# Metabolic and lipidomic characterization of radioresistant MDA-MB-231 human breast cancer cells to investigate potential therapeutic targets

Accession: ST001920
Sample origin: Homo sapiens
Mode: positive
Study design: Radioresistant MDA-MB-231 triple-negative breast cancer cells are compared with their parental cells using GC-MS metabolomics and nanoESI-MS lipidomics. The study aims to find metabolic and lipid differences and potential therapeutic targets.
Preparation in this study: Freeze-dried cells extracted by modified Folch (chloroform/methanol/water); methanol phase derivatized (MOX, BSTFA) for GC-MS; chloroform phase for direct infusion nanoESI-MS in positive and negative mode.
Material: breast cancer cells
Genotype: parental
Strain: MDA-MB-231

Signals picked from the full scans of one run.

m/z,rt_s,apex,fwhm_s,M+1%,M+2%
810.7,1,1.6e4,1,-,-
794.6,1,1.9e4,4,-,-
827.6,1,1.6e4,2,-,-
1035.6,1,2.2e4,3,-,-
1042.9,1,1.8e4,1,-,-
832.8,1,2.2e4,4,-,-
1086.6,1,2.0e4,1,-,-
1036.7,2,1.9e4,3,-,-
1054.9,2,1.7e4,4,-,-
782.2,2,2.1e4,1,-,-
795.5,2,2.0e4,1,-,-
805.5,2,2.8e4,1,-,-
758.1,2,2.7e4,2,-,-
508.7,2,2.7e4,4,-,-
1010.3,2,2.7e4,2,-,-
834.2,2,2.0e4,3,80,-
1071.2,2,1.6e4,1,-,-
782.6,2,3.1e4,1,-,-
537.2,2,2.0e4,4,-,-
762.3,2,2.0e4,1,-,-
1036.1,2,2.0e4,5,-,-
817.9,2,2.6e4,10,-,-
775.5,2,2.2e4,3,-,-
532.2,2,2.8e4,7,-,-
733.3,2,2.4e4,1,-,-
1034.0,2,2.1e4,1,-,-
752.3,2,1.7e4,1,-,-
770.5,2,1.6e4,5,-,-
594.2,2,2.4e4,4,-,-
585.0,2,2.3e4,3,-,-
822.7,2,2.1e4,3,-,-
627.6,2,1.6e4,2,-,-
608.5,3,2.8e4,1,-,-
590.7,3,2.0e4,6,-,-
776.6,3,1.8e4,7,75,-
679.7,3,1.7e4,2,62,-
1054.1,3,1.6e4,4,-,-
1074.1,3,1.6e4,2,-,-
617.2,3,1.6e4,1,-,-
1071.9,3,2.2e4,1,59,-
806.6,3,2.2e4,3,-,-
811.9,3,1.9e4,1,-,-
504.6,3,1.7e4,2,-,-
704.1,3,1.6e4,4,-,-
1037.4,3,1.9e4,4,-,-
810.2,3,1.8e4,3,-,-
792.2,3,1.6e4,1,-,-
811.3,3,1.6e4,3,-,-
1042.6,3,2.4e4,5,-,-
766.6,3,1.9e4,3,-,-
1168.1,3,2.0e4,3,-,-
816.8,3,2.6e4,2,-,-
823.4,3,2.0e4,4,-,-
1010.0,3,1.7e4,1,-,-
531.7,3,2.0e4,1,-,-
780.5,3,1.8e4,5,-,-
830.5,3,1.8e4,5,-,-
1010.1,4,2.9e4,2,-,-
985.3,4,2.2e4,1,-,-
625.3,4,2.0e4,2,-,-
813.2,4,1.9e4,4,-,-
809.6,4,1.7e4,3,-,-
1008.1,4,1.6e4,3,-,-
735.6,4,2.0e4,2,-,-
769.5,4,2.0e4,3,-,-
504.6,4,1.9e4,7,-,-
718.2,4,1.7e4,2,-,-
798.4,4,1.6e4,3,-,-
758.2,4,2.8e4,1,-,-
832.2,4,2.6e4,3,-,-
782.1,4,2.4e4,1,-,-
576.9,4,2.1e4,4,-,-
522.6,4,1.9e4,5,-,-
597.8,4,1.9e4,4,-,-
579.1,4,2.5e4,2,60,-
733.2,4,2.3e4,1,-,-
719.6,4,2.1e4,4,-,-
1034.5,4,1.8e4,2,-,-
816.8,4,3.0e4,8,-,-
747.5,4,2.0e4,7,-,-
822.0,4,2.0e4,5,-,-
612.8,4,1.8e4,4,-,-
1072.5,4,1.7e4,3,-,-
643.3,4,1.7e4,2,-,-
730.5,4,1.7e4,4,-,-
1071.2,4,1.6e4,2,-,-
795.0,4,1.6e4,3,-,-
735.5,4,2.0e4,4,-,-
734.1,4,1.8e4,1,-,-
896.8,4,1.8e4,5,-,-
813.5,4,1.7e4,5,-,-
704.7,4,1.7e4,1,-,-
563.1,4,3.1e4,2,-,-
613.0,4,2.3e4,10,-,-
824.6,4,2.2e4,5,-,-
1060.2,4,2.1e4,2,-,-
599.0,4,1.6e4,3,-,-
805.0,5,2.2e4,2,-,-
687.9,5,1.8e4,2,-,-
537.2,5,1.7e4,5,-,-
657.6,5,1.6e4,1,65,-
774.5,5,2.2e4,6,-,-
830.7,5,1.6e4,8,-,-
1093.8,5,1.6e4,1,-,-
768.6,5,2.9e4,5,-,-
721.4,5,2.4e4,4,-,-
592.3,5,2.0e4,4,-,-
592.6,5,2.9e4,11,-,-
507.3,5,2.3e4,1,-,-
840.5,5,1.8e4,5,-,-
790.9,5,1.7e4,6,-,-
688.2,5,1.7e4,1,-,-
831.4,5,1.7e4,16,-,-
795.8,5,1.7e4,1,-,-
616.7,5,1.7e4,7,-,-
1036.5,5,2.6e4,2,80,-
595.9,5,2.3e4,3,-,-
808.8,5,2.3e4,1,-,-
624.5,5,2.2e4,5,-,-
790.0,5,2.0e4,3,-,-
795.4,5,1.9e4,3,-,-
616.6,5,1.9e4,17,-,-
577.3,5,1.8e4,4,-,-
792.8,5,1.7e4,2,-,-
681.0,5,1.6e4,3,-,-
608.0,5,2.1e4,6,-,-
522.3,5,1.7e4,4,-,-
826.4,5,1.7e4,2,-,-
805.7,5,1.7e4,2,-,-
769.5,5,1.6e4,3,-,-
810.5,5,2.4e4,8,-,-
794.6,5,2.0e4,2,-,-
763.3,5,1.7e4,4,-,-
747.0,5,1.6e4,1,-,-
1008.9,5,3.2e4,2,-,-
896.0,5,2.2e4,3,-,-
744.6,5,2.1e4,6,-,-
1168.5,5,2.0e4,3,-,-
762.7,6,3.0e4,2,-,-
616.3,6,1.9e4,3,-,-
677.0,6,1.7e4,4,-,-
627.5,6,1.7e4,1,-,-
575.7,6,1.6e4,3,-,-
585.4,6,1.8e4,1,-,-
773.2,6,1.7e4,5,-,-
563.2,6,2.2e4,1,-,-
896.7,6,1.7e4,13,-,-
1015.4,6,1.8e4,3,-,-
896.4,6,1.8e4,2,55,-
718.5,6,2.8e4,11,-,-
835.6,6,1.6e4,1,-,-
733.4,6,3.2e4,4,-,-
607.1,6,1.8e4,18,-,-
581.0,6,1.7e4,2,-,-
780.7,6,1.7e4,1,-,-
576.4,6,2.4e4,4,-,-
816.5,6,2.3e4,2,-,-
704.4,6,2.0e4,7,-,-
906.1,6,1.7e4,1,-,-
757.8,6,1.7e4,2,-,-
533.1,6,1.6e4,5,-,-
814.9,6,3.0e4,9,-,-
835.0,6,2.2e4,4,78,-
642.1,6,2.2e4,5,-,-
794.5,6,1.9e4,3,-,-
1070.3,6,1.7e4,3,-,-
504.8,6,1.6e4,3,-,-
895.2,7,2.5e4,2,-,-
1037.4,7,1.9e4,8,-,-
809.6,7,1.8e4,10,-,-
792.6,7,1.7e4,6,-,-
642.9,7,1.7e4,5,-,-
721.7,7,1.6e4,1,-,-
986.3,7,2.0e4,4,-,-
1034.8,7,1.7e4,9,-,-
655.2,7,1.6e4,2,-,-
586.1,7,1.6e4,2,-,-
833.0,7,2.6e4,8,-,-
796.5,7,2.4e4,8,-,-
1043.2,7,2.2e4,7,-,-
614.9,7,2.0e4,5,-,-
748.8,7,1.8e4,3,-,-
718.3,7,2.7e4,3,-,-
1069.8,7,2.1e4,3,-,-
835.2,7,2.1e4,3,-,-
585.2,7,2.0e4,6,-,-
622.8,7,1.8e4,4,-,-
810.6,7,2.2e4,2,-,-
624.6,7,2.0e4,3,-,-
1169.5,7,1.8e4,5,-,-
783.0,7,1.6e4,4,-,-
733.7,7,3.1e4,1,-,-
818.3,7,3.0e4,9,-,-
783.6,7,2.2e4,4,-,-
622.9,7,2.1e4,20,-,-
823.7,7,1.8e4,4,-,-
706.8,7,2.2e4,5,-,-
792.4,7,2.0e4,3,-,-
815.9,7,2.1e4,2,-,-
593.8,7,2.0e4,3,-,-
822.7,7,1.9e4,5,-,-
590.7,7,1.9e4,5,-,-
684.2,7,1.8e4,8,-,-
835.9,7,1.8e4,5,-,-
1044.4,7,1.8e4,2,-,-
598.5,8,1.9e4,2,-,-
734.0,8,1.8e4,2,-,-
750.3,8,1.7e4,7,-,-
685.1,8,1.7e4,8,-,-
707.4,8,1.6e4,4,-,-
625.3,8,2.1e4,5,-,-
797.8,8,1.8e4,5,-,-
836.4,8,1.8e4,4,84,-
827.2,8,1.6e4,1,-,-
563.0,8,2.8e4,2,-,-
627.4,8,1.7e4,1,-,-
606.7,8,1.6e4,1,-,-
897.2,8,1.6e4,1,-,-
758.1,8,2.4e4,2,-,-
735.5,8,1.8e4,4,-,-
744.4,8,1.7e4,6,-,-
790.8,8,1.6e4,2,-,-
985.4,8,2.0e4,5,-,-
622.3,8,1.8e4,2,-,-
1036.6,8,1.7e4,2,-,-
811.3,8,1.6e4,2,-,-
896.6,8,1.6e4,1,-,-
748.4,8,2.4e4,8,-,-
817.5,8,2.2e4,1,-,-
766.5,8,1.8e4,1,-,-
792.5,8,1.7e4,2,-,-
984.9,8,1.6e4,5,-,-
1041.7,8,1.6e4,6,-,-
1018.3,8,1.6e4,1,-,-
563.2,8,3.0e4,4,-,-
896.2,8,2.8e4,2,-,-
831.6,8,2.2e4,13,-,-
809.8,8,1.8e4,3,-,-
769.4,8,1.8e4,3,-,-
808.3,8,1.7e4,2,-,-
783.8,8,1.6e4,3,-,-
813.4,8,1.6e4,5,-,-
624.1,8,1.6e4,4,-,-
585.2,8,2.7e4,4,44,-
825.1,8,2.2e4,6,-,-
832.5,9,2.2e4,9,-,-
590.9,9,2.2e4,8,-,-
798.8,9,2.1e4,8,-,-
774.8,9,1.9e4,3,-,-
593.5,9,1.8e4,3,-,-
1033.6,9,1.7e4,2,-,-
944.1,9,1.6e4,4,94,-
785.2,9,2.8e4,4,-,-
762.2,9,2.6e4,8,-,-
770.6,9,1.7e4,9,-,-
747.5,9,2.5e4,4,-,-
796.7,9,2.3e4,3,-,-
748.8,9,2.1e4,3,-,-
985.3,9,2.0e4,2,-,-
815.3,9,1.8e4,2,-,-
824.8,9,1.8e4,3,-,-
630.6,9,1.7e4,2,-,-
750.2,9,1.7e4,1,-,-
789.3,9,3.1e4,8,-,-
578.8,9,3.0e4,10,54,-
578.4,9,2.9e4,10,-,-
768.3,9,2.4e4,4,-,-
623.5,9,2.1e4,5,-,-
612.7,9,2.1e4,6,-,-
687.3,9,1.8e4,3,69,-
794.5,9,1.8e4,9,-,-
1041.3,9,1.7e4,1,-,-
706.8,9,1.6e4,2,-,-
833.5,9,1.6e4,2,-,-
794.2,9,2.1e4,4,-,-
783.6,9,1.9e4,2,-,-
1043.4,9,1.8e4,6,-,-
577.1,9,1.7e4,1,-,-
1071.1,9,1.7e4,13,-,-
608.6,9,2.1e4,3,-,-
812.5,9,1.9e4,10,-,-
773.7,9,1.8e4,5,-,-
686.0,9,1.7e4,11,-,-
810.5,9,2.4e4,5,-,-
593.2,9,2.3e4,7,-,-
744.6,9,2.1e4,2,-,-
772.7,9,2.0e4,9,-,-
685.0,9,1.8e4,6,-,-
592.8,9,2.8e4,15,-,-
735.4,9,2.3e4,5,-,-
576.0,9,1.9e4,8,-,-
1034.7,9,1.7e4,4,-,-
612.3,9,1.6e4,2,-,-
785.8,10,3.1e4,6,-,-
1035.5,10,2.3e4,14,-,-
1069.8,10,1.7e4,2,-,-
627.0,10,2.5e4,7,-,-
823.0,10,2.2e4,6,-,-
895.5,10,1.8e4,6,-,-
692.5,10,1.6e4,9,-,-
1168.3,10,2.2e4,1,81,-
533.2,10,1.7e4,3,-,-
777.6,10,1.6e4,3,-,-
594.5,10,2.9e4,5,-,-
759.2,10,2.7e4,7,-,-
799.3,10,1.8e4,3,-,-
809.5,10,1.7e4,10,-,-
986.5,10,1.7e4,5,-,-
522.3,10,1.6e4,6,-,-
1014.2,10,2.5e4,3,50,-
833.2,10,2.2e4,6,-,-
983.4,10,1.9e4,1,-,-
747.3,10,1.8e4,5,-,-
563.9,10,1.6e4,3,-,-
798.8,10,2.4e4,3,-,-
576.8,10,2.3e4,9,-,-
608.0,10,2.3e4,7,-,-
746.2,10,2.2e4,2,-,-
811.5,10,2.0e4,7,-,-
735.6,10,1.8e4,10,-,-
1035.2,10,1.7e4,4,-,-
707.6,10,1.7e4,3,-,-
823.7,10,1.7e4,3,-,-
1070.7,10,1.6e4,5,-,-
808.6,10,2.7e4,5,-,-
823.1,10,2.7e4,4,-,-
680.2,10,2.3e4,6,-,-
624.8,10,2.3e4,2,-,-
985.2,10,1.7e4,1,-,-
531.8,10,1.6e4,2,-,-
895.2,10,2.8e4,4,-,-
576.4,10,2.4e4,5,-,-
641.2,10,2.1e4,1,-,-
593.5,10,1.9e4,3,-,-
523.1,10,1.7e4,5,-,-
685.2,10,1.6e4,1,-,-
617.1,10,1.6e4,4,-,-
532.2,11,2.6e4,8,-,-
576.5,11,2.1e4,13,-,-
623.2,11,1.9e4,4,-,-
623.0,11,1.9e4,1,-,-
1045.1,11,1.8e4,3,-,-
684.2,11,1.7e4,6,-,-
592.7,11,2.4e4,2,-,-
1038.1,11,2.3e4,2,-,-
625.8,11,2.2e4,7,-,-
704.3,11,2.1e4,11,55,-
791.1,11,1.8e4,18,-,-
774.1,11,1.6e4,1,-,-
746.2,11,2.0e4,1,-,-
592.0,11,2.0e4,3,-,-
1037.5,11,1.9e4,6,-,-
614.1,11,1.7e4,4,-,-
1009.3,11,3.1e4,7,-,-
706.5,11,2.7e4,4,-,-
806.3,11,1.9e4,14,60,-
813.8,11,1.8e4,2,-,-
1072.5,11,1.8e4,3,-,-
1037.2,11,1.6e4,2,-,-
687.1,11,1.6e4,8,-,-
782.5,11,3.2e4,5,52,-
808.5,11,2.6e4,3,-,-
835.0,11,1.9e4,7,-,-
920.6,11,1.8e4,2,-,-
780.4,11,1.7e4,11,-,-
606.6,11,1.7e4,2,-,-
744.5,11,1.8e4,6,-,-
757.7,11,1.7e4,7,-,-
719.6,11,2.2e4,9,-,-
1008.7,11,1.9e4,3,-,-
677.2,11,1.7e4,4,-,-
894.8,11,1.6e4,1,-,-
683.9,11,1.6e4,1,-,-
1071.8,11,1.6e4,9,-,-
721.5,11,2.0e4,1,-,-
776.3,11,1.8e4,7,-,-
1040.1,11,1.7e4,2,-,-
895.3,12,2.0e4,2,-,-
772.6,12,1.8e4,8,-,-
625.0,12,1.6e4,1,-,-
1084.9,12,1.9e4,1,-,-
778.3,12,1.8e4,9,-,-
1037.7,12,1.7e4,2,-,-
770.5,12,1.6e4,5,-,-
817.0,12,3.2e4,3,-,-
790.6,12,2.4e4,1,-,-
1168.4,12,2.3e4,6,-,-
811.6,12,2.4e4,1,-,-
1014.5,12,2.3e4,6,-,-
821.9,12,1.6e4,7,-,-
578.0,12,2.5e4,6,-,-
734.1,12,2.3e4,3,-,-
703.7,12,2.3e4,3,-,-
766.5,12,1.9e4,4,-,-
1034.2,12,1.7e4,3,66,-
815.9,12,2.1e4,8,-,-
607.9,12,1.7e4,1,-,-
623.6,12,1.7e4,14,-,-
706.2,12,1.6e4,1,-,-
1044.0,12,1.6e4,1,-,-
